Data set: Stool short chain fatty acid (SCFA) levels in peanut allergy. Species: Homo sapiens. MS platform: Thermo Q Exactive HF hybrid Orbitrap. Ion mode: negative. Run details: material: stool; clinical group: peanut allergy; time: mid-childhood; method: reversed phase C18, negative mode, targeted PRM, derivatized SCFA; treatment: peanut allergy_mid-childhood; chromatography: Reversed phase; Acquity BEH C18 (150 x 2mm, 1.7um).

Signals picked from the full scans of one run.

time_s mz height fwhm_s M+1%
265 166.0132 8.2e3 3 -
265 354.8586 6.7e3 11 -
265 254.9419 6.0e3 3 -
266 226.9003 9.0e3 4 -
266 252.8836 5.7e3 3 -
266 224.9135 1.9e4 72 -
266 243.0107 6.1e3 2 -
266 171.9405 5.7e3 3 -
266 281.8554 5.5e3 3 -
266 174.9967 2.2e4 4 -
266 353.8571 1.0e4 1 -
266 363.8893 8.6e3 4 -
266 211.9080 7.0e3 2 -
266 364.1571 6.8e3 2 -
266 267.9533 6.8e3 2 -
266 160.9616 5.8e3 4 -
266 166.0132 8.4e3 3 -
266 190.9748 7.6e3 5 -
266 401.8831 6.6e3 2 -
266 164.0347 6.5e3 10 -
266 254.9268 5.9e3 5 -
267 246.8866 8.3e3 9 -
267 223.9181 6.7e3 3 -
267 233.9106 6.3e3 2 -
267 387.8764 6.0e3 2 -
267 293.8854 2.6e4 97 -
267 187.9341 6.0e3 2 -
267 199.0470 5.6e3 2 -
267 250.9160 5.4e3 3 -
267 210.9835 1.4e4 83 -
267 202.9608 8.9e3 4 -
267 353.8566 6.9e3 2 -
267 406.8476 6.8e3 4 -
267 184.8956 6.4e3 6 -
267 314.8963 5.0e3 2 -
267 345.8649 7.4e3 3 -
267 256.9373 7.1e3 10 -
268 325.8628 8.5e3 9 -
268 215.9265 6.8e3 7 -
268 306.8595 6.6e3 3 -
